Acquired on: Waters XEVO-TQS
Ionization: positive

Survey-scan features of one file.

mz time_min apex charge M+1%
223.134 6.80 1.0e7 - -
223.326 6.80 4.7e6 - -
404.972 6.80 3.9e6 - -
222.750 6.82 1.0e7 - -
227.166 6.82 4.9e6 - -
222.366 6.82 4.2e6 - -
173.274 6.82 3.8e6 - -
222.814 6.83 1.2e7 - -
223.070 6.83 1.2e7 - -
222.878 6.83 1.1e7 - -
222.558 6.83 9.6e6 - -
223.006 6.83 8.9e6 - -
223.198 6.83 7.2e6 - -
222.430 6.83 6.5e6 - -
224.862 6.83 4.7e6 - -
225.054 6.83 4.0e6 - -
222.942 6.85 1.0e7 - -
222.622 6.85 9.1e6 - -
223.262 6.85 5.8e6 - -
174.106 6.85 4.8e6 - -
227.230 6.85 3.7e6 - -
222.494 6.87 8.3e6 - -
222.686 6.88 1.0e7 - -
173.850 6.90 4.2e6 - -
138.583 6.92 5.5e6 - -
119.446 6.93 3.9e6 - -
75.026 6.95 1.3e7 - -
173.530 6.97 4.8e6 - -
192.091 6.97 3.8e6 - -
172.634 6.98 3.8e6 - -
149.656 7.03 4.6e6 - -
173.466 7.03 4.0e6 - -
138.967 7.05 5.7e6 - -
147.288 7.05 5.3e6 - -
216.669 7.07 5.8e6 - -
218.397 7.07 4.1e6 - -
189.659 7.08 4.0e6 - -
216.797 7.10 7.0e6 - -
216.733 7.10 6.5e6 - -
217.053 7.10 5.9e6 - -
226.910 7.10 4.8e6 - -
120.214 7.10 4.8e6 - -
227.038 7.10 4.8e6 - -
217.117 7.12 9.1e6 - -
216.925 7.12 7.2e6 - -
216.989 7.12 6.0e6 - -
217.181 7.12 5.9e6 - -
217.245 7.12 5.7e6 - -
216.605 7.12 5.4e6 - -
217.309 7.12 5.2e6 - -
216.541 7.12 4.0e6 - -
216.861 7.13 7.5e6 - -
217.373 7.15 4.1e6 - -
174.170 7.15 4.1e6 - -
174.234 7.15 3.7e6 - -
189.979 7.17 4.3e6 - -
194.844 7.17 4.1e6 - -
278.882 7.25 7.6e6 - -
278.690 7.25 7.2e6 - -
173.082 7.25 3.9e6 - -
120.726 7.29 5.9e6 - -
191.771 7.29 4.1e6 - -
75.282 7.30 7.2e6 - -
288.739 7.30 3.8e6 - -
74.834 7.32 1.7e7 - -
74.514 7.32 1.4e7 - -
75.154 7.32 1.3e7 - -
288.867 7.32 5.1e6 - -
119.702 7.32 4.8e6 - -
189.851 7.34 4.7e6 - -
279.330 7.34 4.7e6 - -
226.590 7.34 4.2e6 - -
164.185 7.35 7.3e6 - -
149.528 7.35 4.7e6 - -
150.296 7.35 3.8e6 - -
252.832 7.37 4.3e6 - -
98.964 7.39 1.3e7 - -
98.900 7.39 1.1e7 - -
98.836 7.39 1.1e7 - -
98.580 7.39 9.9e6 - -
99.028 7.39 9.8e6 - -
98.516 7.39 9.6e6 - -
326.374 7.39 9.4e6 - -
278.818 7.39 7.2e6 - -
250.784 7.39 6.0e6 - -
120.598 7.39 5.7e6 - -
119.958 7.39 4.8e6 - -
164.313 7.39 4.7e6 - -
330.342 7.39 4.4e6 - -
250.528 7.39 4.0e6 - -
326.694 7.40 1.6e7 - -
328.998 7.40 1.5e7 - -
326.438 7.40 1.4e7 - -
328.614 7.40 1.4e7 - -
326.566 7.40 1.3e7 - -
98.772 7.40 1.2e7 - -
327.142 7.40 1.2e7 - -
328.422 7.40 1.1e7 - -
329.126 7.40 9.5e6 - -
99.156 7.40 9.0e6 - -
327.206 7.40 8.9e6 - -
328.294 7.40 8.1e6 - -
326.310 7.40 7.6e6 - -
330.790 7.40 5.9e6 - -
120.790 7.40 5.6e6 - -
331.110 7.40 5.0e6 - -
226.974 7.40 5.0e6 - -
327.270 7.40 4.6e6 - -
250.656 7.40 4.5e6 - -
328.230 7.40 4.3e6 - -
251.104 7.40 4.2e6 - -
328.806 7.42 1.8e7 - -
326.758 7.42 1.7e7 - -
328.934 7.42 1.6e7 - -
328.678 7.42 1.6e7 - -
328.870 7.42 1.6e7 - -
326.886 7.42 1.6e7 - -
326.502 7.42 1.6e7 - -
326.822 7.42 1.5e7 - -
328.742 7.42 1.5e7 - -
328.550 7.42 1.4e7 - -
327.014 7.42 1.4e7 - -
327.078 7.42 1.3e7 - -
326.630 7.42 1.3e7 - -
329.062 7.42 1.3e7 - -
328.486 7.42 1.2e7 - -
98.644 7.42 1.2e7 - -
328.358 7.42 1.2e7 - -
174.810 7.42 8.8e6 - -
329.190 7.42 8.4e6 - -
330.919 7.42 7.4e6 - -
330.662 7.42 7.3e6 - -
330.470 7.42 6.8e6 - -
330.534 7.42 6.3e6 - -
330.982 7.42 5.8e6 - -
250.720 7.42 5.5e6 - -
330.598 7.42 5.4e6 - -
330.854 7.42 5.1e6 - -
330.727 7.42 5.1e6 - -
250.848 7.42 4.8e6 - -
331.047 7.42 4.7e6 - -
251.168 7.42 4.4e6 - -
250.464 7.42 4.3e6 - -
288.483 7.42 4.1e6 - -
164.377 7.42 3.8e6 - -
251.040 7.42 3.8e6 - -
326.950 7.44 1.7e7 - -
98.452 7.44 8.7e6 - -
99.220 7.44 7.0e6 - -
98.388 7.44 6.9e6 - -
329.254 7.44 5.2e6 - -
174.170 7.44 4.5e6 - -
330.406 7.44 4.2e6 - -
180.378 7.44 4.0e6 - -
250.912 7.44 4.0e6 - -
329.318 7.44 3.9e6 - -
227.294 7.44 3.8e6 - -
98.708 7.45 1.2e7 - -
99.092 7.45 1.1e7 - -
175.322 7.45 5.2e6 - -
250.976 7.45 4.4e6 - -
194.972 7.49 3.9e6 - -
120.214 7.49 3.7e6 - -
130.902 7.50 2.4e7 - -
278.626 7.50 8.5e6 - -
121.110 7.50 6.6e6 - -
120.534 7.50 4.0e6 - -
387.563 7.50 3.7e6 - -
190.427 7.52 9.2e6 - -
222.942 7.52 3.9e6 - -
142.935 7.52 3.8e6 - -
195.164 7.52 3.8e6 - -
279.138 7.55 7.5e6 - -
74.578 7.57 1.4e7 - -
278.498 7.57 5.6e6 - -
138.583 7.57 5.0e6 - -
278.434 7.57 4.8e6 - -
220.766 7.57 4.1e6 - -
139.159 7.57 4.0e6 - -
221.022 7.57 3.8e6 - -
218.846 7.59 1.3e8 - -
218.782 7.59 1.3e8 - -
219.358 7.59 1.3e8 - -
219.294 7.59 1.3e8 - -
219.230 7.59 1.3e8 - -
219.166 7.59 1.3e8 - -
218.717 7.59 1.3e8 - -
218.654 7.59 1.3e8 - -
219.102 7.59 1.3e8 - -
219.038 7.59 1.3e8 - -
218.974 7.59 1.3e8 - -
218.910 7.59 1.3e8 - -
220.254 7.59 3.5e7 - -
219.614 7.59 3.3e7 - -
219.806 7.59 3.2e7 - -
219.678 7.59 2.8e7 - -
241.375 7.59 1.0e7 - -
220.510 7.59 9.9e6 - -
276.706 7.59 6.8e6 - -
276.642 7.59 6.5e6 - -
220.574 7.59 5.6e6 - -
173.914 7.59 5.0e6 - -
227.038 7.59 4.9e6 - -
220.958 7.59 4.0e6 - -
218.590 7.60 1.3e8 - -
218.525 7.60 1.3e8 - -
219.422 7.60 1.2e8 - -
219.486 7.60 7.5e7 - -
219.550 7.60 5.1e7 - -
218.461 7.60 4.6e7 - -
220.190 7.60 3.8e7 - -
219.870 7.60 3.8e7 - -
219.998 7.60 3.6e7 - -
220.062 7.60 3.4e7 - -
220.126 7.60 3.4e7 - -
219.934 7.60 3.3e7 - -
219.742 7.60 3.1e7 - -
220.318 7.60 2.8e7 - -
220.382 7.60 2.2e7 - -
240.863 7.60 1.7e7 - -
240.927 7.60 1.7e7 - -
240.991 7.60 1.6e7 - -
220.446 7.60 1.6e7 - -
241.119 7.60 1.5e7 - -
240.799 7.60 1.5e7 - -
240.607 7.60 1.2e7 - -
241.183 7.60 1.2e7 - -
241.247 7.60 1.1e7 - -
240.543 7.60 1.1e7 - -
276.770 7.60 1.1e7 - -
276.834 7.60 1.0e7 - -
240.479 7.60 8.9e6 - -
278.946 7.60 8.9e6 - -
276.898 7.60 8.2e6 - -
277.090 7.60 7.9e6 - -
276.578 7.60 7.7e6 - -
277.026 7.60 7.0e6 - -
277.346 7.60 5.3e6 - -
174.362 7.60 5.0e6 - -
149.592 7.60 4.7e6 - -
220.702 7.60 4.6e6 - -
288.611 7.60 4.3e6 - -
159.257 7.60 4.2e6 - -
277.410 7.60 4.2e6 - -
164.377 7.60 4.2e6 - -
221.086 7.60 4.1e6 - -
276.514 7.60 4.1e6 - -
240.735 7.62 1.7e7 - -
241.055 7.62 1.4e7 - -
240.671 7.62 1.3e7 - -
241.311 7.62 1.0e7 - -
276.962 7.62 7.5e6 - -
277.154 7.62 7.4e6 - -
173.082 7.62 6.0e6 - -
220.830 7.62 5.1e6 - -
220.638 7.62 4.7e6 - -
191.323 7.62 4.5e6 - -
221.214 7.62 4.5e6 - -
220.894 7.62 4.5e6 - -
147.352 7.62 4.4e6 - -
221.150 7.62 4.2e6 - -
228.830 7.62 4.0e6 - -
288.995 7.62 3.9e6 - -
277.218 7.64 8.1e6 - -
277.282 7.64 6.7e6 - -
288.675 7.64 4.7e6 - -
268.257 7.64 3.8e6 - -
146.584 7.67 9.3e6 - -
138.839 7.67 5.3e6 - -
163.801 7.69 6.2e6 - -
173.978 7.69 4.1e6 - -
146.968 7.70 1.0e7 - -
146.776 7.70 9.7e6 - -
149.848 7.70 5.8e6 - -
226.654 7.70 4.5e6 - -
288.035 7.72 4.3e6 - -
288.355 7.72 4.2e6 - -
227.230 7.72 4.0e6 - -
289.059 7.72 4.0e6 - -
216.669 7.74 5.0e6 - -
120.470 7.74 4.2e6 - -
194.908 7.74 4.1e6 - -
287.843 7.74 4.0e6 - -
149.784 7.75 5.7e6 - -
279.202 7.77 6.0e6 - -
119.830 7.77 6.0e6 - -
387.691 7.77 5.3e6 - -
161.241 7.77 4.5e6 - -
189.595 7.77 4.0e6 - -
256.737 7.77 4.0e6 - -
172.698 7.77 3.9e6 - -
120.086 7.79 5.4e6 - -
120.214 7.79 5.0e6 - -
119.766 7.79 4.8e6 - -
287.971 7.79 4.7e6 - -
406.381 7.79 4.5e6 - -
287.715 7.79 4.0e6 - -
227.358 7.79 3.7e6 - -
146.840 7.80 1.1e7 - -
147.160 7.82 9.4e6 - -
163.609 7.82 6.7e6 - -
287.907 7.82 4.9e6 - -
386.859 7.84 1.3e7 - -
163.545 7.84 5.0e6 - -
173.786 7.84 4.0e6 - -
387.115 7.85 1.4e7 - -
386.987 7.85 1.4e7 - -
386.923 7.85 1.4e7 - -
387.179 7.85 1.2e7 - -
387.243 7.85 1.2e7 - -
387.051 7.85 1.1e7 - -
386.795 7.85 1.1e7 - -
386.731 7.85 1.1e7 - -
386.603 7.85 1.0e7 - -
278.754 7.85 7.8e6 - -
386.539 7.85 7.0e6 - -
278.562 7.85 6.6e6 - -
164.249 7.85 5.7e6 - -
388.139 7.85 4.8e6 - -
388.267 7.85 4.8e6 - -
388.331 7.85 4.4e6 - -
173.722 7.85 4.0e6 - -
288.547 7.85 3.8e6 - -
226.782 7.87 5.7e6 - -
163.673 7.87 5.6e6 - -
288.163 7.87 4.8e6 - -
75.090 7.89 1.2e7 - -
279.266 7.89 4.9e6 - -
174.106 7.89 4.7e6 - -
139.159 7.89 4.6e6 - -
288.227 7.89 4.3e6 - -
173.850 7.89 4.2e6 - -
227.294 7.89 3.8e6 - -
146.520 7.90 8.8e6 - -
226.846 7.90 5.0e6 - -
74.386 7.90 4.8e6 - -
272.866 7.90 4.6e6 - -
388.203 7.90 4.6e6 - -
119.894 7.92 5.6e6 - -
138.519 7.92 4.6e6 - -
139.223 7.92 4.5e6 - -
189.979 7.92 4.1e6 - -
138.455 7.92 3.8e6 - -
386.667 7.94 1.0e7 - -
147.032 7.94 9.3e6 - -
163.929 7.94 6.6e6 - -
387.627 7.94 5.3e6 - -
288.099 7.94 5.2e6 - -
172.954 7.94 4.2e6 - -
226.590 7.94 3.8e6 - -
146.648 7.95 9.2e6 - -
222.814 7.95 8.2e6 - -
163.993 7.95 6.4e6 - -
387.563 7.95 6.2e6 - -
296.612 7.95 5.5e6 - -
228.062 7.95 5.0e6 - -
138.711 7.95 4.8e6 - -
173.018 7.95 4.7e6 - -
296.740 7.95 4.1e6 - -
222.750 7.97 9.7e6 - -
222.558 7.97 9.5e6 - -
222.942 7.97 9.4e6 - -
223.070 7.97 7.6e6 - -
223.262 7.97 5.8e6 - -
296.868 7.97 4.7e6 - -
288.291 7.97 4.7e6 - -
191.835 7.97 4.4e6 - -
288.419 7.97 4.2e6 - -
297.124 7.97 3.8e6 - -
296.804 7.97 3.8e6 - -
146.712 7.99 1.2e7 - -
223.006 7.99 9.2e6 - -
279.010 7.99 8.1e6 - -
279.074 7.99 7.1e6 - -
222.494 7.99 6.8e6 - -
139.031 7.99 5.7e6 - -
149.720 7.99 5.3e6 - -
228.126 7.99 5.1e6 - -
296.996 7.99 4.6e6 - -
326.950 7.99 3.9e6 - -
289.059 7.99 3.8e6 - -
222.686 8.00 8.9e6 - -
388.011 8.00 7.8e6 - -
163.865 8.00 7.6e6 - -
164.121 8.00 6.1e6 - -
138.903 8.00 5.7e6 - -
174.234 8.00 4.4e6 - -
388.395 8.00 4.3e6 - -
191.963 8.00 4.1e6 - -
296.676 8.00 4.0e6 - -
163.289 8.02 1.0e7 - -
222.878 8.02 9.6e6 - -
147.096 8.02 9.5e6 - -
222.622 8.02 7.7e6 - -
387.499 8.02 6.5e6 - -
223.198 8.02 6.4e6 - -
222.430 8.02 5.3e6 - -
387.947 8.02 5.2e6 - -
149.912 8.02 5.2e6 - -
163.481 8.02 5.1e6 - -
